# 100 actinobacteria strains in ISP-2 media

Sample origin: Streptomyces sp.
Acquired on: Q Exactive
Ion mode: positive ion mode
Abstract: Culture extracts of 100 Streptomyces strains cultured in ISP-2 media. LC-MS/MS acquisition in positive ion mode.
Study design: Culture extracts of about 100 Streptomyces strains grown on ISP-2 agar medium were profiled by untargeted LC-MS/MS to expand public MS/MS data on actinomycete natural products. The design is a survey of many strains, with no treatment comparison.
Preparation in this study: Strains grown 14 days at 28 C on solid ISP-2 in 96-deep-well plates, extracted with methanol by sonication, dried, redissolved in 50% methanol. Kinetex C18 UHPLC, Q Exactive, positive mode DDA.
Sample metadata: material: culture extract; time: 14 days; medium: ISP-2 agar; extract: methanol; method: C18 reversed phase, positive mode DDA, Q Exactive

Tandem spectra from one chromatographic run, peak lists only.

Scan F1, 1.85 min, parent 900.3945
186.1237 (I=4), 199.1077 (I=4), 217.1183 (I=100), 218.1219 (I=5), 227.1026 (I=11), 245.0767 (I=11), 341.1090 (I=2), 359.1196 (I=25), 413.1656 (I=3), 425.2031 (I=5), 430.1927 (I=8), 443.2134 (I=25), 444.2158 (I=4), 458.1875 (I=9)

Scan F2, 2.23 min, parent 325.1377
152.0317 (I=2), 154.0836 (I=2), 159.0678 (I=2), 167.0814 (I=3), 175.0865 (I=2), 183.0584 (I=2), 185.1645 (I=1), 189.9948 (I=3), 191.0814 (I=55), 192.0848 (I=3), 194.0422 (I=17), 212.0528 (I=62), 213.0566 (I=2), 283.1269 (I=2), 289.1182 (I=3), 307.1286 (I=32), 308.1323 (I=4), 309.0902 (I=2), 325.1371 (I=100)

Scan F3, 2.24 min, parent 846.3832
187.1077 (I=65), 215.1026 (I=54), 216.0976 (I=16), 226.0821 (I=36), 244.0927 (I=100), 284.0872 (I=19), 301.1141 (I=24), 302.0982 (I=24), 329.1453 (I=54), 355.1611 (I=32), 383.1563 (I=18), 398.1302 (I=15), 399.1146 (I=35), 416.1410 (I=99), 458.1880 (I=33), 470.1879 (I=17), 498.1825 (I=27), 515.2092 (I=25), 595.1991 (I=17), 613.2090 (I=30), 630.2365 (I=35), 712.2783 (I=17)

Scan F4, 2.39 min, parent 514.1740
110.0711 (I=3), 118.0322 (I=6), 129.1022 (I=3), 134.0270 (I=5), 136.0426 (I=29), 195.1122 (I=3), 213.1233 (I=8), 222.0316 (I=4), 229.1546 (I=15), 310.1761 (I=7), 317.1382 (I=22), 333.1333 (I=3), 343.1170 (I=4), 345.1328 (I=9), 349.1280 (I=96), 350.1311 (I=11), 361.1281 (I=8), 363.0899 (I=2), 379.1386 (I=18), 468.1693 (I=4), 496.1633 (I=8), 514.1737 (I=100)

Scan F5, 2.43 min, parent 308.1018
108.0443 (I=2), 120.0807 (I=6), 130.0650 (I=2), 132.0806 (I=2), 148.0755 (I=10), 156.0807 (I=2), 160.0604 (I=2), 166.0862 (I=5), 176.0705 (I=2), 178.0862 (I=2), 194.0810 (I=5), 198.0911 (I=5), 216.1018 (I=35), 217.1054 (I=3), 234.1123 (I=9), 244.0966 (I=10), 247.0864 (I=6), 262.1072 (I=58), 263.1108 (I=5), 280.1189 (I=2), 290.1023 (I=6), 308.1022 (I=100)

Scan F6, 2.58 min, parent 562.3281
111.0440 (I=27), 127.0389 (I=16), 129.0546 (I=8), 134.0269 (I=5), 143.0702 (I=5), 145.0495 (I=9), 159.0652 (I=15), 161.0808 (I=25), 177.0757 (I=45), 185.1648 (I=29), 197.1284 (I=100), 198.1320 (I=6), 202.0531 (I=5), 213.1597 (I=53), 214.1632 (I=4), 215.1390 (I=4), 219.0797 (I=6), 237.0904 (I=7), 269.1017 (I=4), 287.1125 (I=5), 314.1530 (I=3), 326.2433 (I=6)

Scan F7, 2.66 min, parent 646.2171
122.0271 (I=34), 184.0427 (I=10), 202.0536 (I=10), 205.0972 (I=7), 230.0482 (I=21), 248.0585 (I=13), 266.0693 (I=56), 284.0797 (I=64), 299.1284 (I=14), 317.1384 (I=53), 318.1418 (I=6), 327.1235 (I=8), 345.1332 (I=100), 346.1379 (I=11), 363.1437 (I=29), 403.1378 (I=12), 420.1474 (I=13), 449.1259 (I=10), 466.1523 (I=8), 546.1778 (I=7), 610.1960 (I=8), 628.2073 (I=16)

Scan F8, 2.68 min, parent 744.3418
116.0705 (I=10), 173.0556 (I=5), 183.1491 (I=54), 211.1441 (I=66), 213.0871 (I=11), 229.1182 (I=7), 240.1340 (I=6), 247.1287 (I=15), 268.1288 (I=5), 286.1393 (I=5), 288.0827 (I=23), 326.1708 (I=24), 344.1815 (I=100), 345.1839 (I=8), 355.1610 (I=11), 373.1716 (I=17), 383.1562 (I=9), 401.1666 (I=34), 459.2085 (I=17), 469.2287 (I=6), 498.2191 (I=12), 611.3036 (I=15)

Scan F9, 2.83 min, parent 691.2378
196.0603 (I=21), 214.0709 (I=9), 242.0658 (I=9), 258.0432 (I=25), 276.0536 (I=17), 283.1325 (I=14), 294.0638 (I=14), 299.1277 (I=17), 301.1434 (I=13), 317.1382 (I=35), 327.1224 (I=32), 345.1332 (I=65), 363.1438 (I=24), 379.1194 (I=9), 397.1314 (I=19), 498.1792 (I=8), 592.1841 (I=8), 602.1694 (I=22), 620.1797 (I=100), 621.1833 (I=19), 638.1900 (I=29), 656.2014 (I=15)

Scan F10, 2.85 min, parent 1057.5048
141.1022 (I=9), 169.0972 (I=29), 213.1593 (I=9), 298.1395 (I=73), 302.0983 (I=31), 369.2131 (I=24), 373.1716 (I=14), 397.2080 (I=100), 398.2108 (I=9), 401.1664 (I=7), 482.2975 (I=14), 484.2031 (I=8), 510.2914 (I=33), 583.2703 (I=16), 599.2311 (I=8), 657.3453 (I=42), 658.3478 (I=7), 680.2890 (I=7), 698.2971 (I=22), 769.3688 (I=6), 797.3651 (I=9), 811.3812 (I=8)

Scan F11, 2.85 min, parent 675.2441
180.0654 (I=41), 212.0374 (I=12), 226.0708 (I=15), 242.0481 (I=35), 260.0586 (I=46), 317.1382 (I=78), 318.1415 (I=11), 335.1486 (I=18), 345.1331 (I=78), 363.1434 (I=42), 379.1205 (I=13), 397.1314 (I=53), 452.1736 (I=32), 478.1526 (I=22), 498.1793 (I=12), 558.1790 (I=41), 559.1813 (I=11), 586.1740 (I=48), 592.1858 (I=12), 604.1843 (I=100), 605.1871 (I=21), 622.1947 (I=28)

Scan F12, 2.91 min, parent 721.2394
185.1647 (I=5), 197.1283 (I=7), 213.1597 (I=12), 261.1271 (I=2), 331.0955 (I=2), 345.1327 (I=2), 361.1068 (I=4), 363.1450 (I=3), 422.1408 (I=3), 444.1793 (I=4), 456.1805 (I=3), 474.1907 (I=8), 492.2008 (I=3), 521.1942 (I=3), 605.2531 (I=2), 623.2631 (I=100), 624.2666 (I=19)

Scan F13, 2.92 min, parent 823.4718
131.1179 (I=36), 185.1648 (I=34), 211.1440 (I=3), 213.1597 (I=100), 214.1629 (I=4), 229.1546 (I=40), 230.1581 (I=3), 233.1498 (I=3), 269.0768 (I=3), 281.2226 (I=6), 326.2437 (I=36), 327.2468 (I=4), 328.2229 (I=3), 343.2702 (I=26), 398.1196 (I=13), 423.2960 (I=8), 441.3069 (I=74), 442.3104 (I=11), 481.3007 (I=3), 496.0953 (I=8), 578.1655 (I=3)

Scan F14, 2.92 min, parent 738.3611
185.1648 (I=56), 188.0704 (I=10), 197.1284 (I=61), 201.1021 (I=19), 213.1596 (I=94), 215.1389 (I=15), 247.1080 (I=12), 260.0762 (I=15), 326.2435 (I=18), 377.1021 (I=14), 390.1692 (I=13), 395.1120 (I=61), 400.1528 (I=10), 413.1221 (I=10), 418.1641 (I=40), 454.1653 (I=18), 472.1751 (I=16), 490.1849 (I=26), 508.1956 (I=100), 509.1982 (I=13), 526.2042 (I=9), 630.3150 (I=16)

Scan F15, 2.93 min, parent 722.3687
111.0441 (I=12), 177.0758 (I=12), 185.1648 (I=47), 197.1283 (I=86), 213.1596 (I=100), 226.0709 (I=19), 326.2436 (I=19), 327.1379 (I=14), 331.0956 (I=29), 343.0961 (I=10), 361.1062 (I=44), 363.1438 (I=9), 379.1168 (I=19), 428.1848 (I=19), 438.1684 (I=12), 444.1797 (I=48), 456.1796 (I=27), 474.1904 (I=85), 475.1946 (I=13), 492.2009 (I=28), 623.2636 (I=32), 624.2667 (I=39)

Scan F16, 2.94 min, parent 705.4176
131.1178 (I=37), 185.1648 (I=33), 211.1441 (I=3), 213.1596 (I=100), 214.1632 (I=6), 229.1546 (I=39), 230.1584 (I=2), 281.2219 (I=5), 326.2436 (I=33), 327.2470 (I=3), 328.2224 (I=2), 343.2702 (I=19), 423.2961 (I=7), 441.3069 (I=53), 442.3102 (I=8)

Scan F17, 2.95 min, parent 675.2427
180.0655 (I=50), 212.0376 (I=17), 226.0708 (I=16), 230.0484 (I=16), 242.0481 (I=35), 260.0585 (I=44), 317.1382 (I=95), 335.1483 (I=23), 345.1332 (I=100), 363.1438 (I=56), 379.1212 (I=20), 397.1317 (I=65), 452.1733 (I=31), 478.1512 (I=21), 498.1790 (I=20), 558.1789 (I=47), 576.1896 (I=31), 586.1741 (I=56), 592.1851 (I=25), 604.1845 (I=99), 605.1876 (I=22), 622.1963 (I=38)

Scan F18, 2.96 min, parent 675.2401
180.0654 (I=48), 213.1599 (I=17), 226.0708 (I=17), 242.0482 (I=29), 244.0635 (I=17), 260.0587 (I=49), 317.1382 (I=87), 335.1491 (I=24), 345.1333 (I=99), 363.1436 (I=37), 379.1205 (I=17), 397.1310 (I=63), 452.1736 (I=33), 478.1535 (I=28), 498.1780 (I=16), 558.1791 (I=48), 576.1893 (I=38), 586.1735 (I=41), 592.1824 (I=19), 604.1849 (I=100), 605.1880 (I=26), 622.1951 (I=26)

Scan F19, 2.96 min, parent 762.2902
136.0426 (I=3), 185.1647 (I=2), 213.1596 (I=4), 245.0770 (I=3), 317.1375 (I=4), 326.2435 (I=2), 345.1335 (I=5), 347.1482 (I=3), 363.1441 (I=10), 374.1193 (I=3), 452.1738 (I=5), 480.1687 (I=8), 498.1790 (I=100), 499.1825 (I=16), 516.1904 (I=5)

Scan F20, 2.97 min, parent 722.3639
111.0440 (I=11), 147.0763 (I=11), 185.1648 (I=52), 196.0601 (I=12), 197.1283 (I=94), 213.1596 (I=100), 215.1389 (I=14), 226.0709 (I=22), 242.0476 (I=10), 326.2430 (I=13), 327.1369 (I=18), 331.0956 (I=38), 343.0962 (I=14), 345.1772 (I=12), 361.1062 (I=51), 379.1168 (I=29), 428.1848 (I=27), 438.1689 (I=14), 444.1794 (I=43), 456.1794 (I=28), 474.1905 (I=62), 492.2005 (I=27)

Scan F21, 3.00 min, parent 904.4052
159.0917 (I=100), 187.0712 (I=13), 215.1027 (I=32), 229.1182 (I=15), 258.1601 (I=57), 286.1393 (I=16), 286.1551 (I=53), 302.0979 (I=32), 302.1137 (I=48), 373.1507 (I=43), 401.1620 (I=45), 401.1854 (I=16), 455.2126 (I=27), 460.1834 (I=32), 472.2172 (I=18), 488.1775 (I=66), 542.2231 (I=17), 559.2518 (I=46), 569.2335 (I=18), 587.2460 (I=91), 588.2504 (I=21), 686.3147 (I=27)

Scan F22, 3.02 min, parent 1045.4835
120.0806 (I=5), 127.0864 (I=4), 155.0816 (I=6), 199.1075 (I=3), 215.1390 (I=100), 216.1422 (I=4), 227.1026 (I=23), 263.1028 (I=5), 284.1241 (I=17), 324.1550 (I=4), 326.1711 (I=7), 327.1658 (I=3), 355.1614 (I=6), 378.1300 (I=5), 423.2234 (I=5), 441.1991 (I=3), 441.2339 (I=11), 449.1671 (I=4), 498.2547 (I=11), 506.1875 (I=4), 569.2928 (I=4), 605.2562 (I=3)

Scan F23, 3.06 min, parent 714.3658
167.0815 (I=4), 169.1335 (I=52), 173.0557 (I=6), 197.1283 (I=100), 198.1318 (I=6), 217.1547 (I=7), 270.1081 (I=3), 288.0825 (I=42), 296.1965 (I=4), 314.2072 (I=96), 315.2109 (I=8), 339.1295 (I=4), 342.1294 (I=5), 355.1609 (I=4), 369.1768 (I=5), 373.1718 (I=11), 385.1353 (I=7), 401.1663 (I=3), 438.1981 (I=6), 470.2246 (I=4), 498.1789 (I=5), 498.2192 (I=5)

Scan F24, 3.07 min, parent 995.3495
136.0426 (I=3), 317.1380 (I=3), 345.1329 (I=3), 347.1486 (I=3), 363.1435 (I=12), 452.1732 (I=3), 480.1682 (I=4), 498.1788 (I=100), 499.1819 (I=13)

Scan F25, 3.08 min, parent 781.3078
136.0427 (I=5), 317.1382 (I=5), 345.1330 (I=5), 347.1486 (I=5), 363.1436 (I=19), 452.1731 (I=3), 480.1689 (I=5), 498.1790 (I=100), 499.1821 (I=16)

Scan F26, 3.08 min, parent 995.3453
136.0426 (I=3), 317.1382 (I=3), 345.1331 (I=3), 347.1486 (I=3), 363.1436 (I=12), 452.1733 (I=3), 480.1685 (I=4), 498.1791 (I=100), 499.1822 (I=12)

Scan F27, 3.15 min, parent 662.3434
131.1180 (I=4), 184.0606 (I=4), 185.1649 (I=33), 197.1284 (I=64), 198.1316 (I=3), 202.0708 (I=21), 213.1597 (I=62), 215.1391 (I=7), 218.0478 (I=5), 234.0431 (I=3), 236.0591 (I=5), 249.1266 (I=3), 302.0695 (I=3), 319.0956 (I=6), 320.0800 (I=5), 326.2440 (I=8), 337.1063 (I=83), 338.1098 (I=7), 414.1693 (I=8), 432.1800 (I=6), 450.1905 (I=100), 451.1943 (I=12)

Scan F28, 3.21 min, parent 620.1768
129.1022 (I=1), 185.1646 (I=2), 213.1236 (I=1), 213.1595 (I=3), 295.0963 (I=1), 317.1373 (I=1), 345.1329 (I=1), 363.1435 (I=3), 385.1255 (I=21), 386.1288 (I=2), 390.1696 (I=1), 408.1802 (I=1), 474.1563 (I=2), 475.1384 (I=1), 520.1608 (I=33), 521.1641 (I=6), 620.1771 (I=100)

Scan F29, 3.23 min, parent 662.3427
185.1648 (I=40), 197.1283 (I=75), 202.0708 (I=28), 213.1596 (I=81), 215.1390 (I=30), 228.0326 (I=8), 236.0588 (I=8), 317.1382 (I=30), 319.0958 (I=7), 320.0798 (I=10), 337.1062 (I=100), 338.1095 (I=10), 345.1331 (I=18), 363.1437 (I=45), 414.1691 (I=7), 432.1796 (I=14), 438.1586 (I=8), 450.1902 (I=80), 451.1929 (I=10), 484.1624 (I=14), 628.2062 (I=10), 644.2004 (I=16)

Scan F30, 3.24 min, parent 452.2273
110.0714 (I=8), 116.0707 (I=10), 118.0321 (I=17), 134.0271 (I=17), 136.0427 (I=100), 185.1650 (I=12), 188.0708 (I=12), 223.0601 (I=27), 255.1380 (I=13), 271.1333 (I=12), 281.1176 (I=8), 283.1342 (I=8), 299.1275 (I=64), 300.1316 (I=10), 301.1434 (I=10), 311.1283 (I=8), 317.1382 (I=28), 329.1385 (I=11), 345.1339 (I=13), 371.1496 (I=11), 389.1590 (I=30), 407.1518 (I=9)
